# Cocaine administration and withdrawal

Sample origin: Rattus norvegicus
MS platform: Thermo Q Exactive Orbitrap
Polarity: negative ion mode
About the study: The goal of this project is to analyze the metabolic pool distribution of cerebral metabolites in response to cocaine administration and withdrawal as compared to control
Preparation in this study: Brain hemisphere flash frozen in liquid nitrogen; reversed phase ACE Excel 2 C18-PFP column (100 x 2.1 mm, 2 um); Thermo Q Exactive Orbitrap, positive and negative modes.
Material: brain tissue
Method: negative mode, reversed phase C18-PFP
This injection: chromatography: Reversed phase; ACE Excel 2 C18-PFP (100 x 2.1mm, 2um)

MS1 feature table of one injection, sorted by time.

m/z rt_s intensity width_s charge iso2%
603.3 357 7.3e3 6 - -
374.2 357 6.5e3 6 - -
697.7 357 6.2e3 8 - -
250.4 357 5.8e3 4 - -
151.1 357 5.6e3 23 - -
978.6 357 2.3e4 3 - -
732.6 357 1.8e4 5 - -
429.4 357 1.8e4 8 1 -
849.4 357 1.7e4 5 - -
794.9 357 1.7e4 3 - -
419.5 357 1.5e4 5 - -
423.1 357 1.5e4 2 1 -
975.1 357 1.5e4 4 - -
942.5 357 1.3e4 4 1 -
418.8 357 1.1e4 5 - -
273.3 357 1.0e4 3 - -
720.6 357 9.5e3 4 - -
439.3 357 7.5e3 4 - -
906.7 357 7.3e3 4 - -
694.8 357 6.8e3 3 - -
755.6 357 5.9e3 8 - -
376.3 358 3.4e4 3 - -
877.4 358 3.2e4 3 - -
930.9 358 1.9e4 6 - -
927.9 358 1.7e4 8 - -
375.2 358 1.6e4 3 - -
868.1 358 1.2e4 2 - -
478.5 358 1.2e4 5 - -
913.7 358 1.0e4 1 - -
269.3 358 8.4e3 6 - -
809.1 358 7.6e3 3 1 -
638.2 358 7.4e3 4 - -
767.5 358 6.7e3 6 - -
620.0 358 6.7e3 3 - -
815.5 358 6.5e3 8 - -
706.7 358 6.5e3 6 - -
777.0 358 6.1e3 8 - -
891.0 358 3.1e4 5 - -
790.6 358 2.6e4 2 - -
821.1 358 2.6e4 4 - -
